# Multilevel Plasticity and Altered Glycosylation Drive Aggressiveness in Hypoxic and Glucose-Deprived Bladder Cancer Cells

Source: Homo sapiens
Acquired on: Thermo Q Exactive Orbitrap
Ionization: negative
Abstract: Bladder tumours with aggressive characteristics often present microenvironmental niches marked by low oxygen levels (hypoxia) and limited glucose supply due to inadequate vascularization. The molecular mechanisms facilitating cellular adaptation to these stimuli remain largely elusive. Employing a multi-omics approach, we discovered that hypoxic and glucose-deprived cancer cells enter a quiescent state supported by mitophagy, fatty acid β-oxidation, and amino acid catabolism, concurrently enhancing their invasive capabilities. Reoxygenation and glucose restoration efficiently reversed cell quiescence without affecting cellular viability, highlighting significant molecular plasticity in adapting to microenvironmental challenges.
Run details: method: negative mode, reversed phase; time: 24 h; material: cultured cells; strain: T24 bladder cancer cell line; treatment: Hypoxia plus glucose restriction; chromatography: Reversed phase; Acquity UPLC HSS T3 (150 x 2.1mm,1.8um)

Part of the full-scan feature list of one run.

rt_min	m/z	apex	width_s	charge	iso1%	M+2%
0.74	656.887	2.3e6	5	-	-	-
0.74	724.875	1.3e6	5	-	-	-
0.74	410.866	1.1e6	5	-	-	-
0.74	530.868	8.4e5	5	-	-	-
0.74	598.856	7.5e5	5	-	-	-
0.76	112.985	9.2e7	6	1	2	1
0.76	248.961	4.4e7	5	1	4	2
0.76	180.973	1.6e7	5	1	3	1
0.76	332.923	1.4e7	4	-	-	-
0.76	468.898	1.3e7	4	-	-	-
0.76	400.910	1.2e7	4	-	-	-
0.76	536.886	1.1e7	5	-	-	-
0.76	264.935	9.6e6	4	-	-	-
0.76	552.860	6.0e6	4	-	-	-
0.76	484.872	5.8e6	4	-	-	-
0.76	128.959	4.7e6	4	-	-	-
0.76	416.884	3.8e6	4	-	-	-
0.76	348.897	3.0e6	4	-	-	-
0.76	196.947	1.4e6	4	-	-	-
0.78	102.956	1.1e7	5	-	-	-
0.78	164.957	4.4e6	6	-	-	-
0.78	104.953	3.8e6	5	-	-	-
0.78	228.064	1.6e6	4	-	-	-
0.81	96.969	1.8e7	4	-	-	-
0.81	211.971	9.8e5	5	-	-	-
0.81	131.045	7.8e5	5	-	-	-
0.82	197.808	1.6e8	12	-	-	-
0.82	146.045	9.2e7	6	1	6	-
0.82	199.805	7.5e7	12	-	-	-
0.82	160.842	4.6e7	5	-	-	-
0.82	162.839	4.1e7	5	-	-	-
0.82	215.033	3.4e7	5	1	6	33
0.82	132.029	2.6e7	6	1	4	-
0.82	94.924	1.6e7	6	-	-	-
0.82	204.004	1.4e7	5	-	-	-
0.82	193.816	7.3e6	12	-	-	-
0.82	128.034	6.9e6	11	-	-	-
0.82	225.987	6.7e6	5	-	-	-
0.82	266.005	5.3e6	6	1	5	-
0.82	206.001	4.3e6	5	-	-	-
0.82	108.901	3.9e6	6	-	-	-
0.82	168.043	3.8e6	6	-	-	-
0.82	189.989	3.5e6	5	-	-	-
0.82	212.887	3.5e6	8	-	-	-
0.82	218.036	3.1e6	6	-	-	-
0.82	96.921	2.8e6	6	-	-	-
0.82	124.007	2.8e6	6	-	-	-
0.82	110.898	2.8e6	6	-	-	-
0.82	241.961	2.2e6	5	-	-	-
0.82	227.984	2.1e6	5	-	-	-
0.82	140.011	2.1e6	8	-	-	-
0.82	102.055	1.8e6	6	-	-	-
0.82	287.988	1.6e6	5	-	-	-
0.82	168.027	1.4e6	5	-	-	-
0.82	203.799	1.3e6	12	-	-	-
0.82	191.986	1.0e6	5	-	-	-
0.82	220.032	9.7e5	6	-	-	-
0.82	228.861	8.7e5	7	-	-	-
0.82	286.820	8.6e5	5	-	-	-
0.82	288.817	8.6e5	5	-	-	-
0.82	344.779	8.2e5	3	-	-	-
0.82	281.979	8.1e5	5	-	-	-
0.82	181.966	7.9e5	6	-	-	-
0.82	88.039	7.7e5	6	-	-	-
0.82	322.046	7.7e5	5	-	-	-
0.82	234.869	6.1e5	5	-	-	-
0.82	221.976	6.0e5	3	-	-	-
0.84	154.928	1.4e7	13	-	-	-
0.84	156.925	4.3e6	13	-	-	-
0.84	80.974	1.8e6	11	-	-	-
0.84	308.100	1.8e6	6	-	-	-
0.84	170.902	1.7e6	11	-	-	-
0.84	251.990	1.6e6	7	-	-	-
0.84	244.023	1.3e6	7	-	-	-
0.84	313.045	1.3e6	13	-	-	-
0.84	136.917	1.1e6	11	-	-	-
0.84	332.847	8.6e5	11	-	-	-
0.84	280.036	8.5e5	10	-	-	-
0.84	276.885	8.2e5	11	-	-	-
0.84	385.965	8.1e5	6	-	-	-
0.84	290.862	7.6e5	12	-	-	-
0.84	662.104	7.1e5	5	-	-	-
0.84	211.001	6.9e5	11	-	-	-
0.84	273.039	6.0e5	13	-	-	-
0.84	334.844	5.9e5	12	-	-	-
0.86	346.057	3.7e6	5	-	-	-
0.86	323.029	3.1e6	5	-	-	-
0.86	257.812	1.0e6	11	-	-	-
0.86	259.809	9.4e5	11	-	-	-
0.88	195.811	1.3e8	12	-	-	-
0.88	201.802	1.7e7	12	1	3	-
0.88	320.063	7.4e6	4	1	12	-
0.88	135.030	5.8e6	5	-	-	-
0.88	174.040	3.5e6	4	-	-	-
0.88	302.053	3.0e6	4	-	-	-
0.88	196.811	2.7e6	12	-	-	-
0.88	134.943	2.3e6	11	-	-	-
0.88	342.045	1.7e6	4	-	-	-
0.88	171.008	9.6e5	5	-	-	-
0.88	147.029	8.2e5	5	-	-	-
